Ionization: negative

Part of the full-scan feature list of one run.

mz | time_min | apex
452.770 | 2.60 | 1.0e1
166.885 | 2.62 | 1.9e1
455.686 | 2.62 | 1.3e1
216.820 | 2.64 | 1.6e1
566.680 | 2.64 | 1.5e1
366.716 | 2.65 | 3.2e1
418.787 | 2.65 | 2.6e1
296.790 | 2.65 | 2.4e1
186.885 | 2.65 | 1.1e1
309.773 | 2.67 | 2.3e1
440.679 | 2.67 | 1.8e1
448.661 | 2.67 | 1.7e1
340.851 | 2.67 | 1.7e1
192.883 | 2.67 | 1.0e1
298.786 | 2.69 | 3.4e1
364.717 | 2.69 | 3.2e1
217.823 | 2.69 | 1.8e1
148.897 | 2.70 | 1.9e1
289.756 | 2.70 | 1.1e1
360.714 | 2.72 | 2.2e1
320.747 | 2.74 | 2.1e1
218.823 | 2.74 | 2.1e1
494.712 | 2.74 | 1.8e1
202.886 | 2.74 | 1.7e1
379.700 | 2.74 | 1.1e1
145.894 | 2.76 | 2.3e1
340.841 | 2.76 | 1.7e1
297.796 | 2.76 | 1.7e1
102.928 | 2.76 | 1.2e1
101.968 | 2.76 | 1.0e1
299.779 | 2.77 | 3.4e1
446.669 | 2.77 | 2.1e1
144.890 | 2.79 | 3.1e1
192.886 | 2.79 | 1.5e1
242.856 | 2.81 | 2.3e1
166.883 | 2.82 | 1.9e1
163.886 | 2.82 | 1.7e1
243.852 | 2.82 | 1.3e1
240.861 | 2.84 | 3.1e1
436.031 | 2.84 | 2.4e1
363.710 | 2.86 | 2.5e1
452.659 | 2.87 | 2.5e1
401.797 | 2.87 | 1.7e1
237.867 | 2.87 | 1.6e1
236.867 | 2.87 | 1.5e1
390.804 | 2.89 | 2.6e1
312.774 | 2.91 | 2.2e1
222.824 | 2.91 | 1.9e1
102.933 | 2.91 | 1.8e1
240.857 | 2.93 | 2.9e1
429.788 | 2.93 | 2.5e1
457.776 | 2.93 | 1.5e1
528.708 | 2.93 | 1.2e1
242.859 | 2.94 | 2.1e1
296.788 | 2.96 | 2.2e1
220.822 | 2.98 | 2.7e1
190.886 | 2.98 | 2.2e1
218.825 | 2.98 | 2.0e1
202.888 | 2.98 | 1.6e1
243.856 | 2.98 | 1.5e1
299.780 | 2.99 | 2.7e1
187.887 | 2.99 | 1.8e1
605.595 | 2.99 | 1.3e1
116.924 | 2.99 | 1.2e1
557.623 | 2.99 | 1.1e1
270.859 | 3.01 | 2.3e1
412.747 | 3.01 | 1.2e1
361.715 | 3.03 | 3.0e1
533.681 | 3.03 | 2.8e1
238.861 | 3.03 | 1.8e1
401.794 | 3.18 | 1.5e1
447.659 | 3.18 | 1.4e1
368.736 | 3.20 | 2.3e1
220.825 | 3.20 | 2.3e1
247.931 | 3.20 | 2.3e1
340.853 | 3.20 | 1.5e1
438.677 | 3.20 | 1.3e1
140.895 | 3.21 | 2.6e1
482.676 | 3.21 | 1.7e1
246.847 | 3.23 | 2.3e1
531.711 | 3.23 | 2.0e1
450.658 | 3.23 | 2.0e1
448.668 | 3.23 | 1.8e1
436.673 | 3.23 | 1.6e1
217.820 | 3.23 | 1.3e1
144.892 | 3.27 | 3.5e1
166.890 | 3.27 | 1.5e1
758.500 | 3.27 | 1.2e1
511.603 | 3.27 | 1.2e1
190.885 | 3.28 | 2.7e1
508.609 | 3.28 | 2.2e1
237.864 | 3.28 | 1.4e1
116.925 | 3.28 | 1.2e1
148.897 | 3.30 | 2.6e1
137.005 | 3.30 | 2.5e1
184.883 | 3.30 | 1.6e1
497.881 | 3.37 | 3.1e1
143.893 | 3.45 | 3.3e1
142.891 | 3.45 | 1.9e1
390.807 | 3.45 | 1.8e1
440.667 | 3.47 | 1.3e1
365.716 | 3.49 | 2.6e1
529.702 | 3.50 | 2.6e1
429.790 | 3.50 | 2.1e1
137.007 | 3.50 | 2.1e1
258.825 | 3.50 | 1.4e1
361.719 | 3.54 | 2.9e1
270.860 | 3.54 | 2.6e1
218.823 | 3.54 | 2.2e1
298.789 | 3.55 | 2.3e1
492.713 | 3.55 | 2.1e1
190.887 | 3.55 | 2.0e1
238.860 | 3.55 | 1.6e1
301.776 | 3.57 | 3.5e1
310.778 | 3.57 | 3.1e1
309.776 | 3.57 | 2.1e1
360.711 | 3.59 | 3.1e1
220.818 | 3.59 | 3.1e1
322.746 | 3.59 | 1.4e1
116.924 | 3.59 | 1.3e1
140.894 | 3.61 | 2.4e1
368.717 | 3.61 | 2.1e1
214.825 | 3.61 | 1.6e1
647.603 | 3.61 | 1.2e1
298.786 | 3.62 | 2.6e1
635.560 | 3.62 | 1.8e1
379.692 | 3.64 | 1.2e1
148.896 | 3.67 | 2.3e1
301.776 | 3.74 | 2.4e1
184.885 | 3.76 | 1.4e1
190.879 | 3.79 | 2.2e1
188.882 | 3.79 | 1.4e1
531.705 | 3.81 | 2.2e1
429.790 | 3.83 | 2.1e1
442.678 | 3.83 | 1.8e1
144.892 | 3.84 | 2.8e1
202.892 | 3.86 | 1.7e1
236.865 | 3.86 | 1.3e1
246.848 | 3.88 | 2.0e1
163.888 | 3.88 | 1.7e1
190.884 | 3.91 | 2.6e1
391.806 | 3.91 | 1.4e1
218.825 | 3.93 | 2.2e1
142.890 | 3.95 | 2.4e1
299.780 | 3.96 | 3.3e1
206.868 | 3.96 | 1.2e1
242.862 | 3.98 | 2.7e1
360.710 | 3.98 | 2.3e1
192.884 | 3.98 | 1.4e1
309.772 | 4.00 | 2.3e1
189.880 | 4.01 | 1.1e1
188.880 | 4.03 | 1.9e1
363.709 | 4.05 | 2.6e1
145.893 | 4.05 | 2.3e1
219.823 | 4.05 | 1.5e1
440.655 | 4.05 | 1.1e1
218.819 | 4.06 | 1.9e1
137.004 | 4.08 | 3.3e1
757.204 | 4.08 | 2.8e1
429.789 | 4.08 | 2.3e1
318.754 | 4.08 | 1.3e1
301.777 | 4.10 | 3.4e1
137.007 | 4.13 | 2.3e1
250.939 | 4.20 | 3.0e1
242.859 | 4.23 | 2.9e1
238.863 | 4.25 | 2.0e1
220.824 | 4.30 | 2.7e1
429.783 | 4.30 | 2.3e1
246.928 | 4.32 | 2.5e1
445.676 | 4.32 | 1.7e1
294.789 | 4.32 | 9.1e0
163.884 | 4.35 | 1.5e1
523.676 | 4.35 | 1.1e1
312.776 | 4.37 | 2.3e1
270.857 | 4.39 | 2.3e1
342.846 | 4.39 | 2.1e1
301.778 | 4.40 | 3.3e1
246.933 | 4.40 | 2.6e1
361.706 | 4.40 | 2.1e1
444.663 | 4.40 | 1.8e1
243.849 | 4.40 | 1.8e1
250.935 | 4.42 | 3.4e1
137.003 | 4.42 | 2.5e1
246.848 | 4.42 | 2.4e1
148.898 | 4.42 | 2.0e1
188.879 | 4.42 | 1.9e1
295.797 | 4.42 | 1.5e1
224.820 | 4.42 | 1.2e1
446.672 | 4.44 | 2.2e1
216.819 | 4.44 | 1.5e1
564.134 | 4.44 | 1.5e1
404.713 | 4.44 | 1.5e1
310.777 | 4.46 | 3.4e1
321.740 | 4.46 | 1.1e1
220.820 | 4.47 | 2.5e1
184.885 | 4.47 | 1.7e1
461.758 | 4.47 | 1.3e1
502.606 | 4.47 | 8.2e0
309.769 | 4.49 | 2.3e1
237.861 | 4.49 | 1.5e1
514.586 | 4.49 | 1.2e1
247.933 | 4.51 | 1.9e1
510.618 | 4.51 | 1.6e1
140.896 | 4.52 | 2.9e1
190.881 | 4.52 | 2.9e1
299.776 | 4.52 | 2.7e1
238.864 | 4.59 | 2.4e1
116.925 | 4.59 | 2.1e1
318.760 | 4.66 | 1.4e1
456.666 | 4.66 | 1.2e1
190.882 | 4.68 | 2.5e1
247.932 | 4.68 | 1.6e1
299.781 | 4.69 | 2.6e1
270.859 | 4.69 | 2.5e1
401.801 | 4.69 | 1.8e1
145.895 | 4.69 | 1.6e1
236.864 | 4.69 | 1.6e1
137.005 | 4.71 | 2.4e1
365.725 | 4.71 | 2.3e1
595.550 | 4.71 | 1.3e1
296.792 | 4.73 | 2.8e1
309.782 | 4.73 | 2.3e1
220.822 | 4.74 | 3.1e1
429.790 | 4.74 | 2.4e1
140.897 | 4.76 | 2.1e1
367.721 | 4.76 | 1.7e1
202.886 | 4.78 | 2.1e1
102.935 | 4.78 | 1.9e1
310.775 | 4.80 | 3.3e1
298.782 | 4.80 | 2.7e1
189.885 | 4.85 | 2.7e1
432.953 | 4.86 | 3.3e1
497.945 | 4.88 | 3.4e1
192.885 | 4.88 | 2.7e1
218.902 | 4.88 | 2.3e1
237.000 | 4.91 | 3.1e1
256.888 | 4.95 | 2.9e1
941.860 | 4.95 | 2.4e1
140.895 | 4.98 | 2.6e1
451.666 | 5.02 | 2.2e1
217.826 | 5.02 | 1.9e1
247.929 | 5.02 | 1.8e1
360.718 | 5.03 | 3.2e1
148.896 | 5.03 | 2.0e1
270.860 | 5.05 | 1.8e1
297.790 | 5.07 | 1.7e1
146.932 | 5.07 | 1.6e1
236.862 | 5.07 | 1.2e1
401.794 | 5.08 | 1.4e1
116.925 | 5.10 | 2.3e1
202.890 | 5.10 | 1.9e1
312.778 | 5.10 | 1.7e1
204.881 | 5.10 | 9.1e0
145.894 | 5.12 | 2.4e1
342.844 | 5.12 | 2.2e1
429.783 | 5.12 | 2.0e1
533.688 | 5.14 | 1.6e1
642.620 | 5.15 | 1.8e1
404.704 | 5.15 | 1.5e1
188.883 | 5.15 | 1.5e1
512.604 | 5.15 | 1.4e1
190.883 | 5.17 | 2.6e1
192.884 | 5.17 | 1.3e1
246.933 | 5.19 | 3.4e1
240.858 | 5.20 | 3.5e1
529.690 | 5.20 | 2.5e1
578.135 | 5.20 | 2.1e1
137.004 | 5.22 | 2.4e1
527.692 | 5.22 | 2.2e1
178.842 | 5.22 | 1.9e1
188.878 | 5.22 | 1.4e1
246.927 | 5.24 | 2.9e1
298.789 | 5.24 | 2.5e1
450.685 | 5.24 | 1.8e1
242.861 | 5.25 | 3.1e1
102.928 | 5.25 | 1.6e1
429.792 | 5.27 | 1.9e1
187.883 | 5.27 | 1.7e1
297.796 | 5.27 | 1.6e1
234.867 | 5.27 | 1.5e1
388.798 | 5.29 | 1.5e1
184.888 | 5.29 | 1.4e1
759.233 | 5.32 | 2.0e1
217.821 | 5.32 | 1.7e1
186.885 | 5.32 | 1.5e1
875.260 | 5.32 | 1.4e1
362.719 | 5.34 | 3.3e1
142.892 | 5.34 | 2.5e1
296.784 | 5.34 | 2.4e1
202.888 | 5.34 | 2.4e1
340.848 | 5.34 | 2.1e1
243.851 | 5.34 | 1.4e1
298.790 | 5.36 | 2.8e1
529.683 | 5.36 | 2.2e1
342.844 | 5.36 | 2.1e1
401.804 | 5.36 | 1.7e1
240.862 | 5.37 | 3.4e1
216.825 | 5.37 | 1.5e1
301.779 | 5.39 | 3.1e1
358.716 | 5.39 | 2.2e1
356.725 | 5.39 | 1.4e1
418.781 | 5.41 | 1.6e1
220.821 | 5.42 | 2.7e1
238.864 | 5.42 | 2.1e1
531.706 | 5.42 | 2.0e1
310.776 | 5.44 | 3.2e1
320.741 | 5.44 | 2.4e1
222.821 | 5.44 | 2.0e1
452.658 | 5.44 | 1.6e1
527.701 | 5.44 | 1.5e1
259.823 | 5.44 | 1.4e1
363.713 | 5.46 | 2.7e1
148.898 | 5.46 | 2.4e1
178.845 | 5.46 | 1.6e1
383.768 | 5.46 | 1.6e1
214.824 | 5.46 | 1.5e1
490.766 | 5.46 | 1.5e1
591.557 | 5.48 | 1.1e1
360.229 | 5.49 | 2.6e1
444.678 | 5.51 | 2.7e1
202.889 | 5.51 | 2.1e1
627.645 | 5.51 | 1.2e1
472.696 | 5.51 | 1.1e1
362.710 | 5.53 | 3.2e1
102.932 | 5.53 | 2.2e1
508.616 | 5.53 | 1.8e1
250.934 | 5.54 | 3.1e1
439.664 | 5.54 | 1.8e1
192.885 | 5.54 | 1.7e1
440.662 | 5.54 | 1.6e1
677.613 | 5.54 | 1.3e1
731.535 | 5.54 | 1.2e1
651.640 | 5.54 | 9.1e0
366.726 | 5.56 | 2.7e1
216.826 | 5.56 | 2.2e1
447.656 | 5.56 | 1.7e1
243.856 | 5.56 | 1.6e1
481.698 | 5.56 | 1.3e1
408.802 | 5.56 | 6.2e0
511.618 | 5.58 | 1.2e1
190.885 | 5.59 | 3.1e1
246.931 | 5.59 | 2.8e1
364.713 | 5.61 | 3.5e1
506.594 | 5.61 | 1.5e1
189.882 | 5.61 | 1.3e1
248.930 | 5.63 | 3.0e1
359.706 | 5.63 | 2.2e1
578.140 | 5.63 | 1.1e1
143.894 | 5.65 | 3.2e1
340.853 | 5.65 | 2.6e1
342.842 | 5.65 | 2.2e1
234.862 | 5.65 | 1.6e1
585.570 | 5.66 | 1.5e1
503.622 | 5.66 | 1.4e1
177.854 | 5.66 | 8.1e0
577.133 | 5.68 | 3.3e1
174.857 | 5.68 | 1.1e1
166.887 | 5.70 | 2.0e1
628.621 | 5.70 | 1.5e1
294.786 | 5.70 | 9.1e0
240.857 | 5.71 | 3.1e1
188.882 | 5.71 | 1.8e1
101.964 | 5.71 | 1.2e1
217.822 | 5.73 | 1.7e1
186.882 | 5.73 | 1.2e1
248.857 | 5.73 | 9.3e0
394.818 | 5.75 | 1.2e1
220.829 | 5.76 | 2.8e1
270.857 | 5.76 | 2.5e1
246.849 | 5.76 | 2.5e1
342.849 | 5.76 | 1.8e1
320.751 | 5.76 | 1.7e1
420.784 | 5.76 | 1.5e1
204.880 | 5.76 | 1.0e1
363.713 | 5.78 | 2.9e1
219.822 | 5.78 | 1.9e1
148.895 | 5.80 | 2.1e1
532.710 | 5.80 | 1.5e1
488.775 | 5.80 | 1.2e1
246.932 | 5.82 | 2.3e1
496.716 | 5.82 | 2.3e1
450.676 | 5.82 | 1.9e1
238.864 | 5.82 | 1.8e1
601.078 | 5.82 | 1.0e1
143.892 | 5.83 | 2.7e1
202.891 | 5.83 | 2.4e1
451.667 | 5.83 | 1.9e1
401.793 | 5.85 | 2.4e1
174.888 | 5.85 | 8.8e0
429.792 | 5.88 | 2.5e1
244.852 | 5.88 | 2.0e1
360.720 | 5.90 | 2.6e1
309.777 | 5.90 | 2.3e1
558.635 | 5.90 | 1.7e1
510.621 | 5.90 | 1.3e1
214.824 | 5.90 | 1.2e1
298.784 | 5.92 | 2.9e1
295.788 | 5.92 | 1.4e1
145.895 | 5.93 | 2.3e1
563.129 | 5.93 | 1.4e1
